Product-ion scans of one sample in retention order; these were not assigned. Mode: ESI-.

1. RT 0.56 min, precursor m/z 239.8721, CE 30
<pre>
> 53.400;141
> 56.308;133
> 78.691;146
> 239.871;1000
</pre>

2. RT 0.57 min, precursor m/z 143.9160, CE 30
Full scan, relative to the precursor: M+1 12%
<pre>
> 90.830;121
> 99.926;1000
> 123.132;102
> 143.916;216
</pre>

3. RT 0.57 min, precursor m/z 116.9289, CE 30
<pre>
> 73.030;10
> 99.926;20
> 116.929;1000
</pre>

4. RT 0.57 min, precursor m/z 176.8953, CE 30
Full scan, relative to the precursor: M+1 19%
<pre>
> 62.266;323
> 63.369;269
> 68.520;280
> 70.860;291
> 89.210;325
> 101.731;269
> 105.427;288
> 114.650;314
> 147.965;328
> 176.896;1000
</pre>

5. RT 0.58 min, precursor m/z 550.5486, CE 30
<pre>
> 60.039;1000
> 104.063;864
> 329.253;840
> 335.065;928
</pre>

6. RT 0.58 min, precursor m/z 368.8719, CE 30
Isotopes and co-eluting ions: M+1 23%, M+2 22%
<pre>
> 63.896;916
> 156.205;1000
> 210.022;917
> 330.829;834
</pre>

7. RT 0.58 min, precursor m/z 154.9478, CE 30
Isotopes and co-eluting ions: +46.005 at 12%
<pre>
> 106.002;177
> 111.012;194
> 111.021;402
> 154.948;1000
</pre>

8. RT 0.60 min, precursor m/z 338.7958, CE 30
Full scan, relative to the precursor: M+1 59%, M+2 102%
<pre>
> 62.157;236
> 119.339;299
> 146.020;266
> 209.284;237
> 338.798;1000
</pre>

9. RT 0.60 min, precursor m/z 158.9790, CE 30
<pre>
> 44.998;260
> 79.980;182
> 114.990;475
> 130.984;1000
</pre>

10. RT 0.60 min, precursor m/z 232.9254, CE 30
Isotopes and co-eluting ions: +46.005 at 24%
<pre>
> 114.855;321
> 158.860;349
> 214.915;499
> 232.927;1000
</pre>

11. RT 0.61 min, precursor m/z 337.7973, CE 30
<pre>
> 69.118;264
> 313.552;266
> 319.790;341
> 320.788;358
> 337.800;1000
</pre>

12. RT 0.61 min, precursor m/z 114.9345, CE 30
<pre>
> 45.020;39
> 61.146;43
> 114.935;1000
</pre>

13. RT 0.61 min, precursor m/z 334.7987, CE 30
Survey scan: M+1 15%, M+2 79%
<pre>
> 70.074;297
> 95.102;255
> 160.835;262
> 316.789;359
> 334.799;1000
</pre>

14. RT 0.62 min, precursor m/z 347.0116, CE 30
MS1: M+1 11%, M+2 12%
<pre>
> 56.332;1000
> 57.219;922
> 66.842;964
> 77.920;946
> 97.100;975
> 100.217;847
> 145.178;997
</pre>

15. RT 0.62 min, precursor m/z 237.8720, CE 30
<pre>
> 117.576;312
> 138.561;311
> 140.279;299
> 160.200;287
> 188.473;342
> 237.872;1000
</pre>

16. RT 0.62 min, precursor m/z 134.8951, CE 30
<pre>
> 46.994;7
> 100.029;7
> 116.008;17
> 134.895;1000
</pre>

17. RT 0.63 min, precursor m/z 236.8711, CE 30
<pre>
> 136.957;199
> 138.989;423
> 164.985;207
> 169.190;205
> 236.871;1000
</pre>

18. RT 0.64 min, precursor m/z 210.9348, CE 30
<pre>
> 109.403;143
> 110.955;192
> 138.950;553
> 166.944;1000
</pre>

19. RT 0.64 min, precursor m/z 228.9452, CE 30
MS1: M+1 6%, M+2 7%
<pre>
> 65.076;330
> 75.806;317
> 110.724;439
> 116.929;1000
> 162.631;333
> 166.945;780
</pre>

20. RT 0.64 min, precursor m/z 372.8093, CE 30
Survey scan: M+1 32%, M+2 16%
<pre>
> 80.877;397
> 116.929;1000
> 298.510;358
</pre>

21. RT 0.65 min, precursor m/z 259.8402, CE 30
<pre>
> 179.883;1000
> 180.883;38
> 259.840;72
</pre>

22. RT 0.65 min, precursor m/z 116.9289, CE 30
<pre>
> 73.030;77
> 78.028;8
> 99.009;12
> 99.926;19
> 116.929;1000
</pre>

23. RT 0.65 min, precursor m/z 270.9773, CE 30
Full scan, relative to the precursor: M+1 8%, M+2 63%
<pre>
> 53.981;926
> 63.058;966
> 83.044;1000
> 211.957;958
</pre>

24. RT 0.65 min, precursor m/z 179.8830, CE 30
<pre>
> 53.965;37
> 99.926;94
> 107.093;39
> 179.883;1000
</pre>

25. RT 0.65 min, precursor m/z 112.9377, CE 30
<pre>
> 44.998;40
> 68.996;40
> 85.030;21
> 112.938;1000
</pre>

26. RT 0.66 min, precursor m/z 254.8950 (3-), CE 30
<pre>
> 96.961;273
> 174.938;1000
> 174.971;418
> 236.886;860
> 302.627;266
> 402.147;215
</pre>

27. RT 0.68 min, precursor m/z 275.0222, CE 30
<pre>
> 115.004;276
> 159.011;754
> 173.108;108
> 194.906;266
> 195.860;1000
> 207.125;98
> 275.023;832
</pre>

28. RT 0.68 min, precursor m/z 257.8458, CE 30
<pre>
> 50.332;114
> 129.260;92
> 153.950;92
> 177.888;1000
</pre>

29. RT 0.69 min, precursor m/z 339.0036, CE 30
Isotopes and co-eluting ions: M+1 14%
<pre>
> 50.734;229
> 59.690;228
> 66.563;312
> 68.937;284
> 70.350;240
> 90.409;254
> 96.961;1000
> 264.552;249
</pre>

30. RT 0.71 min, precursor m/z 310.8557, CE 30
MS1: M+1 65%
<pre>
> 117.023;52
> 237.872;376
> 238.871;1000
> 239.872;205
</pre>

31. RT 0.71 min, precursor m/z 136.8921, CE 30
<pre>
> 93.035;6
> 99.926;6
> 136.892;1000
</pre>

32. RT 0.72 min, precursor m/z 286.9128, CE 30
<pre>
> 51.195;44
> 66.857;33
> 230.197;35
> 232.925;1000
> 233.927;37
> 254.619;36
</pre>

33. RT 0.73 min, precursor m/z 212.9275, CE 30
<pre>
> 144.091;59
> 156.944;197
> 174.953;306
> 176.950;1000
> 177.950;81
</pre>

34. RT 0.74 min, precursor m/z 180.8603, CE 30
<pre>
> 144.661;32
> 180.860;1000
</pre>

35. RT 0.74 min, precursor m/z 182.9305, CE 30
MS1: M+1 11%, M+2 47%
<pre>
> 61.989;1000
> 182.931;839
</pre>

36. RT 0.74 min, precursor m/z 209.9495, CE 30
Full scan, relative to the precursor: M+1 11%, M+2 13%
<pre>
> 61.989;1000
> 209.950;611
</pre>

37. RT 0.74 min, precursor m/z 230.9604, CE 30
<pre>
> 103.084;183
> 158.939;688
> 210.955;700
> 230.961;1000
</pre>

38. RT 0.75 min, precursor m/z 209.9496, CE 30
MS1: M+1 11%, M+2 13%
<pre>
> 61.989;1000
> 63.993;30
</pre>

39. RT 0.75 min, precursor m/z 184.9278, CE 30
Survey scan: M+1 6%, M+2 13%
<pre>
> 61.989;1000
> 112.077;57
> 141.092;56
> 184.928;591
</pre>

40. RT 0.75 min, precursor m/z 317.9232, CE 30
<pre>
> 61.989;1000
> 236.918;204
> 278.874;147
</pre>

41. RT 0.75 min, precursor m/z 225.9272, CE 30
<pre>
> 61.989;1000
> 225.927;474
</pre>

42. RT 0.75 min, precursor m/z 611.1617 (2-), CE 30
<pre>
> 151.367;588
> 160.641;481
> 170.971;437
> 179.056;1000
> 219.578;574
> 430.794;511
</pre>

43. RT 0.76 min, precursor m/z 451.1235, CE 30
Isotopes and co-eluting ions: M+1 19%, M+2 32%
<pre>
> 59.978;823
> 175.174;818
> 197.957;1000
> 415.144;775
> 446.929;785
</pre>

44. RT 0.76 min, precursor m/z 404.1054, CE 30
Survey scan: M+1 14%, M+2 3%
<pre>
> 61.989;1000
</pre>

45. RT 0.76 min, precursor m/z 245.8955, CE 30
<pre>
> 61.989;1000
> 198.905;34
> 199.902;548
> 245.896;170
</pre>

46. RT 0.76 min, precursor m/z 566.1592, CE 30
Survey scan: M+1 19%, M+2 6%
<pre>
> 61.989;1000
</pre>

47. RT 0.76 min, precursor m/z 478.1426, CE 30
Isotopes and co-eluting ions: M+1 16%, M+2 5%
<pre>
> 61.989;1000
</pre>

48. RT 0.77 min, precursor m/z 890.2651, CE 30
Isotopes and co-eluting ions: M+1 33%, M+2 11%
<pre>
> 101.025;573
> 179.057;1000
> 230.288;298
> 316.314;295
> 827.271;497
</pre>

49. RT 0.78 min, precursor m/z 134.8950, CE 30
<pre>
> 134.860;7
> 134.868;8
> 134.873;6
> 134.895;1000
> 134.917;7
> 134.922;7
> 134.940;6
> 135.031;5
</pre>

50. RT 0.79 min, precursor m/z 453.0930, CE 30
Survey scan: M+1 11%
<pre>
> 110.976;1000
</pre>

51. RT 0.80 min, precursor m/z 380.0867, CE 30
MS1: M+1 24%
<pre>
> 55.008;474
> 89.025;646
> 101.025;756
> 179.056;1000
</pre>

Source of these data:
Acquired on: Thermo Orbitrap Exploris 120
Strain: isolate DR1
Method: negative ion mode
Material: sterilized milk culture
Group: thermophile
Treatment: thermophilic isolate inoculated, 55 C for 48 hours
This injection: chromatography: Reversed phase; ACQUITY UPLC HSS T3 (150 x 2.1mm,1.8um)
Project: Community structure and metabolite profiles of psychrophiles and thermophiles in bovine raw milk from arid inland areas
